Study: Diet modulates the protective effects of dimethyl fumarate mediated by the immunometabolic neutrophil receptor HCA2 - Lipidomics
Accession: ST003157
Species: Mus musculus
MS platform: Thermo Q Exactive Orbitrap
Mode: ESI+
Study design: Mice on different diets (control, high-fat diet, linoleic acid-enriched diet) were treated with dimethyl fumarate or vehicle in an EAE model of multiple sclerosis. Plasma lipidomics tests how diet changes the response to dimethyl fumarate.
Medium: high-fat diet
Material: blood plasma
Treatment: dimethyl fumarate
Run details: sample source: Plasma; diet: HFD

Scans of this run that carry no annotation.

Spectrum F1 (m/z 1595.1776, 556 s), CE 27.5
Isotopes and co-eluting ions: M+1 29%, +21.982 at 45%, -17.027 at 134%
m/z 623.5067;22 597.4913;35 502.3307;25 198.0894;30 186.0782;29 185.0776;137 184.0740;1000 146.9817;35 124.9997;34

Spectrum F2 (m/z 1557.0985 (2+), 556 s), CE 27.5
m/z 1557.0852;539 1177.8239;715 781.5535;548 780.5545;680 747.4957;643 721.4845;521 623.5045;695 598.4918;531 597.4891;529 502.3319;1000

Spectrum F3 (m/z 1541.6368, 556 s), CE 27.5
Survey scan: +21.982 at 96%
m/z 758.5679;26 185.0776;22 184.0740;1000 125.0002;25

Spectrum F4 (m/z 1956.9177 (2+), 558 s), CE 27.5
m/z 807.5720;345 806.5696;1000 781.5555;346 780.5545;909 748.4980;229 747.4959;577 721.4800;542 624.5059;255 623.5019;861 597.4875;641

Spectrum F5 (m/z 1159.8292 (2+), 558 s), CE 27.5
m/z 781.5612;124 780.5546;633 722.4868;154 721.4780;646 598.4910;217 597.5803;67 597.4875;1000 576.5111;59 575.5062;227 198.0890;53

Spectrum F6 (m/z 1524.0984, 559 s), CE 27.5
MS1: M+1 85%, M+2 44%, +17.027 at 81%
m/z 184.0740;1000 125.0003;36

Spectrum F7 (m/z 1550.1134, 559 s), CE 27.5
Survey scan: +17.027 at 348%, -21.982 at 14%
m/z 784.5873;44 184.0740;1000 125.0001;27

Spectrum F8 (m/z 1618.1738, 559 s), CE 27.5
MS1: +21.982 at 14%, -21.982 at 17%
m/z 834.6057;23 198.0898;21 184.0739;1000 125.0000;25

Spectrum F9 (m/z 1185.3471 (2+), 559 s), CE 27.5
m/z 807.5726;214 806.5705;607 780.5551;430 748.4966;186 747.4947;610 721.4807;369 624.5049;355 623.5027;1000 601.5211;198 597.4876;514

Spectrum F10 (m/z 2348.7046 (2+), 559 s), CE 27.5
m/z 807.5703;302 806.5693;1000 781.5591;265 780.5534;740 747.4938;573 721.4817;421 624.5026;188 623.5024;656 601.5252;151 597.4864;487

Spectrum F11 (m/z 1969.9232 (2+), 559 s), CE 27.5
m/z 807.5731;408 806.5701;1000 781.5579;251 780.5544;470 748.5004;195 747.4955;677 721.4813;330 624.5064;287 623.5024;834 597.4865;380

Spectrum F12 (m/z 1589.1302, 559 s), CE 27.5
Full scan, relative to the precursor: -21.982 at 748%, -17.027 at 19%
m/z 806.5665;242 780.5563;263 747.4989;270 721.4845;253 647.5034;389 623.5058;569 621.4901;308 597.4883;492 184.0738;569 146.9821;1000

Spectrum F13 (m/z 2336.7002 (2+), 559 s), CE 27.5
m/z 807.5729;441 806.5687;927 781.5576;386 780.5536;1000 747.4933;419 721.4818;496 624.5081;238 623.5038;456 598.4922;242 597.4873;577

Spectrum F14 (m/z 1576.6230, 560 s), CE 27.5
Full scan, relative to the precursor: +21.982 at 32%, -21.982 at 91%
m/z 806.5745;131 780.5519;175 747.4929;178 721.4836;173 647.5068;117 623.5039;386 621.4880;141 597.4877;378 184.0739;1000 146.9822;397

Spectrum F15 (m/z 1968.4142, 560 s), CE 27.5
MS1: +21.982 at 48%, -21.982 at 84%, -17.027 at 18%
m/z 806.5721;644 780.5522;499 747.4940;537 721.4803;589 623.5036;1000 598.4911;279 597.4879;767 198.0890;334 184.0738;580 146.9822;794

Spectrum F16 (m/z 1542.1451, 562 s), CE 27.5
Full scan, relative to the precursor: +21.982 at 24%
m/z 184.0739;1000 125.0001;27

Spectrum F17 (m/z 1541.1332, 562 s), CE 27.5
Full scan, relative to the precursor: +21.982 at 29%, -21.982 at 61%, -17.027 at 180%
m/z 198.0894;21 185.0778;40 184.0739;1000 146.9824;37 125.0001;35

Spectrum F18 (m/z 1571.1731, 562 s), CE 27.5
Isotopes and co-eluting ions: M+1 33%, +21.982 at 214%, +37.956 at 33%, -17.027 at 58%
m/z 623.5046;37 621.4843;26 597.4860;30 198.0891;26 186.0782;43 185.0773;135 184.0739;1000 146.9823;55 124.9997;29

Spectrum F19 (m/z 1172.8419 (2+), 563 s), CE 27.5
m/z 806.5683;343 781.5562;233 780.5534;712 747.4975;266 722.4791;198 721.4802;736 623.5032;500 598.4917;252 597.4885;1000 575.5068;195

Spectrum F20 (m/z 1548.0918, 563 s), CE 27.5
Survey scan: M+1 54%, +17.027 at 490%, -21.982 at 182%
m/z 781.5572;56 780.5614;50 722.4919;79 721.4850;45 599.4946;53 598.4911;128 597.4889;106 576.5089;65 184.0740;1000 146.9821;165

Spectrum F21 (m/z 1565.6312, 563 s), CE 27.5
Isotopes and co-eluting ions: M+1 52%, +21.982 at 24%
m/z 806.5698;189 747.4981;188 722.4846;176 721.4785;249 624.5067;325 623.5026;424 598.4902;329 597.4866;499 184.0739;1000 146.9822;703

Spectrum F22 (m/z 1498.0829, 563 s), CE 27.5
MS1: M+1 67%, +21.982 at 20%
m/z 977.6755;30 758.5638;58 685.8462;30 379.2069;30 368.0291;26 280.3412;26 251.1092;24 184.0739;1000 106.0571;22

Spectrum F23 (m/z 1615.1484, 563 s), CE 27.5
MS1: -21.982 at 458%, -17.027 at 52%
m/z 807.5718;321 806.5672;297 771.4971;344 747.4988;359 648.5112;307 647.5031;669 624.5062;419 623.5062;747 184.0743;638 146.9822;1000

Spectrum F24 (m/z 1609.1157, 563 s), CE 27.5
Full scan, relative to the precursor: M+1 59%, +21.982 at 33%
m/z 747.5087;99 682.0975;61 663.3621;64 623.5078;101 597.4933;126 579.0119;69 281.4467;61 184.0739;1000 181.4828;58 146.9822;209

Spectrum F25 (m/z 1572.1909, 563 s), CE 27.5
m/z 806.5710;301 747.4943;350 623.5032;745 601.5208;192 597.4868;82 198.0894;51 186.0773;49 185.0769;141 184.0738;1000 146.9821;463

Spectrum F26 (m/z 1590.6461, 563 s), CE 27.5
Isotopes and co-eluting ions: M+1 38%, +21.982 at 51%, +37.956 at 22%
m/z 807.5777;92 806.5690;411 748.5008;96 747.4956;446 624.5054;172 623.5029;1000 601.5207;249 597.4879;90 184.0739;941 146.9823;579

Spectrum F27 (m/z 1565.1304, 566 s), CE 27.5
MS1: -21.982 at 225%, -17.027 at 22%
m/z 807.5729;107 780.5474;146 747.4974;112 721.4814;173 624.5047;220 623.5013;357 598.4897;212 597.4879;360 184.0739;1000 146.9822;500

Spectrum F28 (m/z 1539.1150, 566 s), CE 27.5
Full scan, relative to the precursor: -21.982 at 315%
m/z 781.5499;23 780.5577;33 722.4794;23 721.4819;35 598.4869;47 597.4866;69 185.0775;105 184.0739;1000 146.9822;78 125.0002;32

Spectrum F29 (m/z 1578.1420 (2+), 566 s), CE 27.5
m/z 806.5686;871 781.5598;743 780.5568;746 775.5982;788 747.4982;774 721.4833;708 647.5054;677 623.5058;910 598.4920;607 597.4894;1000

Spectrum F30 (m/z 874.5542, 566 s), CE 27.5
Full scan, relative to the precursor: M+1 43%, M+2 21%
m/z 862.2915;86 806.5633;248 747.5019;315 727.9896;76 623.5021;1000 601.5195;280 146.9821;891 91.9546;116 91.9485;166 86.0968;333

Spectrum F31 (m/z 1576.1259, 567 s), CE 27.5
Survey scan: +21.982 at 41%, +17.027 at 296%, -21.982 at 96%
m/z 780.5614;58 716.5245;42 647.5049;68 635.5074;52 623.5102;45 597.4868;82 185.0778;66 184.0740;1000 146.9821;135 124.9999;37

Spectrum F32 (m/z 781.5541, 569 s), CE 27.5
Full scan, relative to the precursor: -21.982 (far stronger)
m/z 722.4813;80 598.4912;284 597.4847;54 576.5098;94 185.0775;25 184.0739;1000 147.9859;33 146.9823;601 91.9538;29 86.0967;191

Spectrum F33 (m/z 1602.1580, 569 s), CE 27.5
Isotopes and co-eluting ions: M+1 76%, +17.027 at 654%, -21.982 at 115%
m/z 937.6092;35 830.5682;40 771.4840;44 648.5077;61 647.5040;94 552.3490;40 460.9504;36 185.0767;103 184.0739;1000 146.9816;47

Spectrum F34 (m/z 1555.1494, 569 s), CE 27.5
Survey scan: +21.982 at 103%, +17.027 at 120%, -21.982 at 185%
m/z 1477.4376;29 824.6470;33 775.5894;31 766.4045;28 743.3101;41 699.2105;28 507.7081;30 185.0773;58 184.0739;1000 146.9819;27

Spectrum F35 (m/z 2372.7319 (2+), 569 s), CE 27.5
m/z 4225.2798;675 2457.2417;613 966.8916;503 831.5838;716 830.5650;889 806.5740;651 775.5994;775 771.4968;1000 647.5096;825 551.3696;477

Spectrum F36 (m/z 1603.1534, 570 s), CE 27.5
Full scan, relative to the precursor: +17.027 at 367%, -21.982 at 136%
m/z 647.5013;73 575.5074;323 527.9249;33 479.2059;33 329.7375;35 186.0780;32 185.0770;63 184.0740;1000 146.9821;40 124.9997;38

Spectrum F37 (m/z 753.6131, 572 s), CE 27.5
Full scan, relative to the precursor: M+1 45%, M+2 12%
m/z 184.0740;1000 86.0967;41

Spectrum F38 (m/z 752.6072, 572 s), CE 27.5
m/z 184.0740;1000 86.0966;36

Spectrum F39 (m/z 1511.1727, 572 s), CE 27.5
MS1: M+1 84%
m/z 758.5721;23 753.6145;21 184.0740;1000 125.0003;27

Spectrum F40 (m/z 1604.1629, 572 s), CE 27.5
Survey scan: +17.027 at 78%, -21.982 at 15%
m/z 576.5107;46 575.5022;42 198.0896;23 185.0773;50 184.0739;1000 125.0004;35

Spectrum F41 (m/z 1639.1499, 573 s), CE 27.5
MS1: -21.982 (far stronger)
m/z 1520.5286;31 772.5068;35 771.4994;51 752.6163;35 648.5078;145 647.5008;167 625.5199;38 184.0739;1000 146.9820;36 125.0000;45

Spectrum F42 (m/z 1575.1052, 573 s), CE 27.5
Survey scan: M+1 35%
m/z 1324.6237;32 1233.9358;31 1178.6215;39 834.5698;29 676.9197;31 545.7279;32 416.4431;27 397.5937;26 185.0768;54 184.0739;1000

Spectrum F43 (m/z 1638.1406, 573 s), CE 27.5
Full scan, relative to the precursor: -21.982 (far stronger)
m/z 1431.6237;130 830.5677;172 807.3920;126 771.4958;469 647.5032;1000 432.8945;119 414.9525;123 380.5009;104 184.0736;342 146.9823;110

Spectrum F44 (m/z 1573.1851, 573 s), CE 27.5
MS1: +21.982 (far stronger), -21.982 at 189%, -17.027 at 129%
m/z 1394.4841;71 281.1702;41 251.5061;41 225.4868;38 220.2777;40 203.4748;37 185.0767;94 184.0738;1000 109.2275;27

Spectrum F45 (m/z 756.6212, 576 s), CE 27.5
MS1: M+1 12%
m/z 187.0813;39 186.0783;248 185.0774;314 184.0740;1000 86.0967;50

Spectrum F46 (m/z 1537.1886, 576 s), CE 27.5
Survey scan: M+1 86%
m/z 753.6172;22 184.0740;1000 125.0003;29

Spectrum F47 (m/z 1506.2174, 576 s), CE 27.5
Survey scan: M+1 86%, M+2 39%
m/z 753.6136;48 184.0739;1000 125.0000;23

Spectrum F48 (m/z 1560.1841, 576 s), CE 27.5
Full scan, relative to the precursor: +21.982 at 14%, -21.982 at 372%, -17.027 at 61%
m/z 808.5854;30 198.0896;20 184.0740;1000 125.0002;25

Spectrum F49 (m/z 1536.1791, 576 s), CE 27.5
m/z 185.0770;24 184.0740;1000 125.0001;35

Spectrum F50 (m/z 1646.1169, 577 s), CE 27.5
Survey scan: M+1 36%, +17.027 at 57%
m/z 186.0778;25 185.0775;95 184.0739;1000 124.9996;34

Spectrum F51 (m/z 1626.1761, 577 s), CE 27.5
m/z 1149.2642;27 860.5967;29 830.3700;24 542.4266;23 451.5442;21 184.0739;1000 125.0000;29

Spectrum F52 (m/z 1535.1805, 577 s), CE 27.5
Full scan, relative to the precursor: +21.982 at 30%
m/z 974.1297;20 184.0739;1000 125.0001;29

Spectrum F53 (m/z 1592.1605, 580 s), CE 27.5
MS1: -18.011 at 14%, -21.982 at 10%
m/z 808.5851;22 784.5874;22 184.0740;1000 125.0002;23

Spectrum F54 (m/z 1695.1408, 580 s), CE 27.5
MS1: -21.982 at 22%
m/z 185.0774;46 184.0740;1000 125.0002;40

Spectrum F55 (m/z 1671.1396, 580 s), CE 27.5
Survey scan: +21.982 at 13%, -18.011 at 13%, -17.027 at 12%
m/z 185.0773;52 184.0739;1000 125.0002;31

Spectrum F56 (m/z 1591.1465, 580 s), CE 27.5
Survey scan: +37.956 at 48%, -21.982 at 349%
m/z 185.0773;75 184.0739;1000 124.9999;30

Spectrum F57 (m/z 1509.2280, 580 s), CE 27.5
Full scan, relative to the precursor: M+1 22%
m/z 1431.3163;27 1092.5676;31 972.5117;28 635.0541;25 302.5840;25 229.1155;23 186.0791;62 185.0773;159 184.0739;1000 125.0010;32

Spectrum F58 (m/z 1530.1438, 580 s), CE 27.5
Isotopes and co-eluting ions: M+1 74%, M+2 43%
m/z 898.6245;34 843.3945;29 789.6486;31 784.5826;32 770.6783;28 595.4292;31 413.2960;29 328.0670;31 184.0739;1000 125.0007;35

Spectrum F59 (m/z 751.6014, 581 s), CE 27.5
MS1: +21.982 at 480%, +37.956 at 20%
m/z 387.2818;22 184.0739;1000 91.9551;24 91.9490;60 86.0969;27

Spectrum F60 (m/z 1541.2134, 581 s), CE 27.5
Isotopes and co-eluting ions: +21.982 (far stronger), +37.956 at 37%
m/z 980.7225;26 846.9639;25 796.7336;25 778.6985;32 677.4729;25 474.3929;25 186.0789;46 185.0770;130 184.0739;1000 125.0003;32
